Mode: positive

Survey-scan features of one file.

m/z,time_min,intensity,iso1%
228.192,17.02,1.5e2,-
266.169,17.02,1.4e2,-
322.318,17.02,1.0e2,-
312.322,17.03,1.6e2,-
959.558,17.05,1.9e2,57
596.603,17.07,1.0e2,-
590.552,17.08,1.2e2,-
538.528,17.08,9.8e1,53
536.510,17.10,8.4e1,-
588.532,17.10,8.0e1,-
524.509,17.10,7.9e1,-
338.337,17.11,5.0e2,-
618.583,17.11,1.2e2,-
636.632,17.11,1.2e2,48
564.540,17.11,1.1e2,-
548.512,17.11,8.8e1,-
652.653,17.11,7.6e1,-
650.640,17.12,9.7e1,-
624.629,17.12,9.6e1,-
607.589,17.12,9.1e1,-
540.535,17.12,9.0e1,-
592.571,17.12,1.4e2,-
646.613,17.12,1.2e2,51
676.662,17.12,8.5e1,-
622.615,17.13,1.3e2,53
674.641,17.13,8.4e1,-
567.555,17.13,7.4e1,-
608.599,17.14,1.4e2,-
580.565,17.14,1.3e2,-
568.572,17.14,1.1e2,-
662.646,17.14,1.1e2,-
636.621,17.15,1.1e2,-
664.661,17.15,9.6e1,-
644.608,17.15,8.7e1,-
620.601,17.16,1.4e2,-
616.563,17.16,8.2e1,-
578.560,17.17,1.2e2,-
552.538,17.17,1.1e2,-
582.585,17.17,1.1e2,-
607.582,17.17,8.3e1,-
579.556,17.17,7.8e1,-
634.621,17.17,1.3e2,-
538.523,17.17,9.5e1,-
562.524,17.17,9.3e1,-
554.555,17.17,9.3e1,45
430.913,17.18,1.3e2,-
552.547,17.18,1.1e2,-
593.563,17.18,8.4e1,-
658.613,17.18,8.0e1,-
690.678,17.18,7.7e1,-
801.539,17.19,1.5e2,50
632.603,17.19,1.1e2,63
588.540,17.19,8.6e1,-
672.626,17.19,7.4e1,-
632.595,17.20,1.2e2,52
578.551,17.21,1.3e2,-
550.524,17.21,1.0e2,-
616.571,17.21,8.7e1,-
574.521,17.21,7.7e1,-
660.627,17.22,9.1e1,-
265.963,17.23,8.0e1,-
621.600,17.23,7.9e1,-
628.569,17.23,7.9e1,-
421.323,17.24,2.0e2,40
594.586,17.24,1.4e2,-
634.614,17.24,1.3e2,51
663.446,17.26,2.7e2,51
550.525,17.26,1.0e2,-
751.508,17.26,9.4e1,29
685.426,17.27,1.2e3,48
694.488,17.27,4.2e2,47
708.502,17.27,3.8e2,46
764.519,17.27,3.2e2,-
742.488,17.27,2.6e2,49
765.534,17.27,1.3e2,-
650.652,17.27,9.2e1,-
701.410,17.27,7.5e1,-
763.506,17.28,3.6e2,-
750.516,17.28,1.6e2,-
610.622,17.28,1.0e2,-
674.647,17.28,8.1e1,-
265.959,17.28,7.8e1,-
709.502,17.28,1.8e2,35
622.618,17.28,1.2e2,-
552.546,17.29,1.0e2,-
618.579,17.30,1.0e2,-
660.630,17.30,9.2e1,55
602.551,17.32,9.4e1,-
616.573,17.32,9.1e1,-
548.508,17.32,8.1e1,-
596.597,17.34,1.2e2,-
580.571,17.34,1.4e2,-
662.644,17.34,9.2e1,-
574.526,17.34,8.6e1,-
644.598,17.34,8.3e1,-
536.506,17.36,8.3e1,-
578.552,17.37,1.2e2,-
630.585,17.37,8.9e1,-
775.517,17.38,2.9e2,49
646.620,17.38,1.1e2,-
610.613,17.38,1.1e2,-
635.612,17.38,7.8e1,-
621.597,17.38,7.8e1,-
226.949,17.39,2.0e2,-
430.908,17.39,1.3e2,-
568.567,17.39,1.0e2,-
605.571,17.39,7.8e1,-
775.526,17.39,2.7e2,51
674.645,17.40,8.3e1,-
265.959,17.40,7.6e1,-
688.663,17.40,7.6e1,-
606.582,17.41,1.3e2,-
618.582,17.42,1.2e2,56
632.600,17.42,1.1e2,53
604.571,17.43,1.2e2,-
590.557,17.43,1.1e2,-
624.626,17.43,1.1e2,-
664.656,17.43,9.2e1,-
536.511,17.43,8.5e1,-
566.885,17.43,7.7e1,-
690.666,17.43,7.5e1,-
538.525,17.44,9.5e1,-
638.638,17.44,8.8e1,-
593.563,17.44,8.0e1,-
540.540,17.45,9.1e1,-
595.592,17.45,8.0e1,-
524.508,17.45,7.9e1,-
566.554,17.45,1.4e2,-
596.603,17.45,1.1e2,-
588.539,17.47,8.9e1,-
797.504,17.48,9.4e2,50
608.600,17.48,1.4e2,-
648.631,17.48,1.2e2,-
865.492,17.48,1.1e2,-
616.566,17.48,9.6e1,52
771.448,17.48,8.9e1,-
590.554,17.49,1.1e2,-
646.616,17.49,1.0e2,61
576.535,17.49,1.0e2,-
554.549,17.50,8.6e1,-
658.614,17.50,8.4e1,-
636.630,17.50,1.3e2,45
644.598,17.50,8.7e1,-
568.571,17.51,9.7e1,-
664.665,17.51,9.4e1,-
607.590,17.51,8.4e1,-
526.529,17.51,7.4e1,-
650.647,17.52,1.0e2,-
662.639,17.52,1.0e2,-
676.657,17.52,8.5e1,-
592.565,17.53,1.3e2,-
566.560,17.53,1.0e2,-
560.507,17.53,7.6e1,-
620.600,17.54,1.4e2,-
578.555,17.54,1.4e2,-
582.586,17.54,1.1e2,-
562.524,17.54,9.5e1,-
606.584,17.56,1.3e2,-
552.541,17.56,1.3e2,-
622.611,17.59,1.3e2,-
171.183,17.60,8.9e1,-
265.960,17.62,8.0e1,-
676.657,17.63,7.5e1,-
430.908,17.64,2.6e2,-
770.840,17.64,1.4e2,-
498.896,17.64,1.4e2,-
906.811,17.64,1.1e2,-
226.949,17.65,3.2e2,-
429.366,17.65,2.3e2,37
467.096,17.65,1.9e2,-
838.834,17.65,1.2e2,-
552.545,17.65,8.0e1,-
566.881,17.66,1.6e2,-
362.921,17.66,1.5e2,-
838.823,17.66,1.3e2,-
1042.789,17.66,7.4e1,-
158.962,17.66,1.5e2,-
634.871,17.67,1.6e2,-
660.626,17.67,8.9e1,-
526.522,17.69,7.6e1,-
362.924,17.70,1.2e2,-
650.639,17.71,9.0e1,-
591.553,17.72,7.8e1,-
622.618,17.72,1.0e2,56
664.657,17.72,8.2e1,-
634.620,17.73,1.2e2,-
702.855,17.73,1.0e2,-
662.649,17.73,9.0e1,-
566.553,17.74,1.2e2,47
552.539,17.74,9.5e1,-
605.564,17.74,7.4e1,-
606.585,17.75,1.2e2,61
658.618,17.75,8.2e1,-
536.508,17.75,7.4e1,-
592.576,17.76,1.1e2,-
576.540,17.76,9.0e1,-
554.553,17.76,8.9e1,-
540.539,17.76,8.7e1,-
562.532,17.76,8.4e1,-
636.634,17.77,1.1e2,-
588.541,17.77,9.2e1,61
538.522,17.77,8.9e1,-
602.551,17.77,7.9e1,-
619.580,17.77,7.4e1,-
618.587,17.77,1.0e2,-
648.636,17.77,1.0e2,-
596.592,17.77,9.9e1,-
652.658,17.77,7.4e1,-
144.980,17.79,2.8e2,-
650.651,17.79,9.3e1,-
146.979,17.80,1.9e2,-
103.955,17.80,1.2e2,-
490.808,17.81,7.1e2,-
486.814,17.81,2.7e2,39
445.793,17.81,1.2e2,-
527.845,17.81,7.7e1,-
149.951,17.82,4.4e2,-
151.950,17.82,2.7e2,-
102.031,17.82,2.1e2,-
453.785,17.82,2.0e2,-
115.964,17.82,1.1e2,-
102.506,17.82,1.1e2,-
262.866,17.82,8.9e1,-
304.885,17.82,7.4e1,-
421.791,17.83,1.2e2,-
303.880,17.83,1.7e2,-
270.886,17.83,1.2e2,-
271.886,17.83,8.4e1,-
242.882,17.85,9.7e1,-
282.911,17.86,7.8e1,-
110.017,17.87,1.7e2,-
241.881,17.88,4.3e2,-
130.963,17.88,1.8e2,-
131.928,17.88,1.6e2,-
199.974,17.90,1.9e2,-
275.882,17.90,1.8e2,-
128.950,17.91,2.2e2,-
258.882,17.91,1.5e2,-
158.957,17.92,5.3e2,-
110.016,17.92,1.9e2,-
111.979,17.92,1.2e2,-
303.884,17.92,1.0e2,-
141.955,17.93,5.6e2,-
182.978,17.93,1.9e2,-
154.986,17.93,1.7e2,-
114.966,17.94,7.7e1,-
130.965,17.94,2.5e2,-
234.944,17.98,1.7e2,-
193.918,17.98,1.4e2,-
385.819,17.99,7.4e1,-
154.988,18.00,1.5e2,-
113.959,18.03,6.0e2,-
182.981,18.03,1.3e2,-
111.972,18.03,9.3e1,-
334.872,18.05,7.6e1,-
142.961,18.06,7.4e1,-
246.860,18.14,9.3e1,-
128.949,18.16,8.8e1,-
128.951,18.27,8.5e1,-
